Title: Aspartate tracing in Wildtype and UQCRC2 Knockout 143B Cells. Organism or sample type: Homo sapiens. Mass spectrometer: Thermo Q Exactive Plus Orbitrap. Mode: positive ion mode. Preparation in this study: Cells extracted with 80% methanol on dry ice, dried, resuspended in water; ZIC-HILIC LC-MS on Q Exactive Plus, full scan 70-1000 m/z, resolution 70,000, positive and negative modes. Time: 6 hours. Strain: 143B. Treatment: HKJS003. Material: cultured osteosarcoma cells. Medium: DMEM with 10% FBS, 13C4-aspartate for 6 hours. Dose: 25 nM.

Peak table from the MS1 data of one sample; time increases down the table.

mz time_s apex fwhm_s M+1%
212.084 391 1.8e5 51 -
244.094 391 5.2e4 32 -
544.456 391 4.8e4 64 -
256.175 391 4.3e4 47 -
82.066 391 4.1e4 35 -
121.028 391 3.8e4 51 -
174.149 391 2.7e4 6 -
313.066 393 1.5e5 17 -
280.162 393 1.0e5 215 -
293.080 393 7.3e4 19 -
186.076 393 6.8e4 22 -
208.133 393 6.5e4 360 -
356.217 393 6.5e4 13 -
760.582 393 5.4e4 30 74
257.074 393 5.0e4 19 -
315.062 393 5.0e4 16 -
90.018 393 3.9e4 45 -
304.175 393 3.9e4 22 -
330.072 393 3.0e4 13 -
168.069 394 1.2e5 20 -
204.086 394 1.0e5 28 -
212.081 394 9.2e4 42 -
73.078 394 6.3e4 15 -
146.027 394 6.2e4 35 -
257.134 394 5.4e4 16 -
162.050 395 2.6e5 19 -
194.048 395 1.9e5 29 -
291.084 395 1.8e5 17 -
488.394 395 1.6e5 20 -
374.213 395 1.5e5 16 32
279.116 395 7.0e4 17 -
396.195 395 6.7e4 15 -
196.064 395 5.9e4 16 -
166.072 395 5.0e4 17 -
95.049 395 4.5e4 9 -
204.138 395 4.0e4 42 -
210.112 395 3.9e4 30 -
198.112 395 3.5e4 23 -
211.994 395 2.7e4 13 -
137.107 395 2.6e4 9 -
216.157 397 1.5e5 6 -
118.090 397 1.4e5 20 -
217.118 397 1.3e5 30 -
256.059 397 6.2e4 25 -
182.117 397 6.1e4 44 -
500.296 397 6.0e4 12 -
320.143 397 5.0e4 16 -
272.147 397 4.3e4 57 -
298.161 398 1.2e5 20 -
351.143 398 1.1e5 25 -
304.190 398 4.0e4 51 -
355.111 398 3.6e4 13 -
524.154 398 3.4e4 16 -
283.190 398 3.1e4 20 -
222.108 400 1.7e5 28 -
127.050 400 6.9e4 19 -
161.132 400 4.7e4 20 -
385.093 400 3.6e4 19 -
173.155 401 3.5e4 22 -
168.069 403 8.7e4 78 -
127.123 403 4.4e4 19 -
257.124 403 4.2e4 22 -
206.154 403 3.7e4 51 -
227.154 403 3.7e4 58 -
156.102 404 2.5e5 17 -
332.185 404 3.2e4 17 -
126.128 404 3.2e4 25 -
144.927 404 2.9e4 7 -
220.925 404 2.7e4 33 -
116.066 406 1.9e5 7 -
152.057 406 5.8e4 17 -
158.190 406 5.3e4 30 -
306.080 406 4.5e4 13 -
284.294 406 4.5e4 65 -
223.169 406 4.3e4 62 -
141.102 406 4.2e4 35 -
429.278 406 3.4e4 9 -
245.149 406 3.3e4 9 -
243.185 407 2.1e5 13 -
183.185 407 1.4e5 22 -
117.068 407 1.2e5 9 -
214.158 407 4.4e4 39 -
137.025 407 3.8e4 9 -
611.183 407 3.7e4 15 -
165.091 407 2.9e4 10 -
205.086 409 1.2e5 362 -
160.034 409 6.4e4 15 -
116.079 409 6.2e4 13 -
220.093 409 4.9e4 10 -
142.948 409 4.2e4 90 -
177.091 409 4.2e4 38 -
212.033 409 3.6e4 16 -
118.123 410 1.4e5 25 -
156.050 410 4.6e4 67 -
194.102 410 4.2e4 15 -
98.060 410 4.1e4 29 -
121.087 411 6.8e4 15 -
151.086 411 4.2e4 80 -
223.096 411 3.8e4 39 -
327.158 413 1.3e5 17 -
117.068 413 1.2e5 10 -
152.100 413 4.7e4 39 -
343.233 413 4.6e4 19 -
134.117 413 4.5e4 71 -
127.074 413 3.5e4 54 -
211.105 413 3.3e4 9 -
251.054 414 1.5e5 54 -
73.029 414 5.0e4 115 -
234.185 414 4.9e4 126 -
123.117 414 3.4e4 23 -
116.074 416 1.8e5 16 -
163.053 416 8.3e4 42 -
437.132 416 8.1e4 20 -
174.112 416 5.7e4 119 -
131.070 416 4.4e4 68 -
206.102 416 4.4e4 12 -
227.127 416 4.3e4 45 -
164.070 416 3.3e4 13 -
220.118 417 2.5e5 7 -
182.072 417 9.5e4 16 -
160.097 417 7.9e4 25 -
126.103 417 5.3e4 14 -
124.112 417 5.0e4 122 -
260.194 417 4.9e4 65 -
120.053 419 1.7e5 17 -
204.063 419 9.5e4 14 -
109.076 419 7.1e4 36 -
596.211 419 5.3e4 17 -
181.059 419 4.5e4 73 -
93.070 419 4.3e4 79 -
232.190 419 3.6e4 13 -
206.138 419 3.3e4 33 -
198.112 419 3.3e4 12 -
235.080 420 2.1e5 161 -
133.101 420 1.1e5 164 -
109.065 420 9.8e4 19 -
419.074 420 7.7e4 16 -
143.081 420 5.7e4 25 -
249.185 420 4.9e4 65 -
217.107 420 4.8e4 16 -
235.205 420 3.7e4 7 -
588.179 420 3.5e4 13 -
252.048 422 1.5e5 51 -
236.072 422 1.5e5 65 -
137.060 422 1.3e5 20 -
407.106 422 7.5e4 16 -
128.143 422 5.5e4 118 -
229.154 422 5.3e4 13 -
279.027 422 5.2e4 19 -
426.150 422 4.5e4 12 -
352.305 422 4.4e4 39 -
89.073 422 4.4e4 54 -
103.054 423 1.2e5 16 -
161.096 423 1.0e5 357 -
124.041 423 8.0e4 58 -
441.056 423 7.7e4 17 -
260.058 423 6.5e4 16 -
274.216 423 3.8e4 15 -
134.060 423 3.8e4 61 -
174.124 423 3.0e4 17 -
121.065 424 2.7e5 17 -
146.081 424 1.5e5 20 -
115.123 424 1.2e5 35 -
286.103 424 1.0e5 20 -
242.018 424 1.0e5 19 -
198.160 424 9.4e4 22 -
566.197 424 8.6e4 16 57
461.138 424 7.8e4 30 -
161.111 424 5.2e4 100 -
182.092 424 4.8e4 12 -
229.235 424 4.7e4 51 -
158.165 424 4.1e4 33 -
230.113 424 3.8e4 12 -
243.133 424 3.5e4 10 -
242.175 424 3.5e4 48 -
218.113 424 3.5e4 12 -
212.113 424 3.3e4 15 -
333.168 426 1.2e5 17 -
162.104 426 6.7e4 10 -
209.068 426 4.9e4 26 -
308.279 426 4.6e4 102 -
429.100 426 4.5e4 15 -
256.175 426 4.4e4 33 -
652.142 426 3.6e4 10 -
173.156 426 3.3e4 17 -
164.070 426 3.3e4 19 -
216.170 426 3.0e4 12 -
183.185 427 2.2e5 6 -
245.077 427 1.2e5 25 -
244.189 427 8.9e4 6 -
143.118 427 6.7e4 38 -
415.138 427 5.2e4 22 -
82.066 427 4.7e4 30 -
371.112 427 4.5e4 12 -
84.012 427 3.4e4 39 -
153.102 427 3.3e4 17 -
244.043 429 6.1e4 25 -
105.954 429 4.5e4 22 -
146.092 429 4.5e4 13 -
284.294 429 4.4e4 39 -
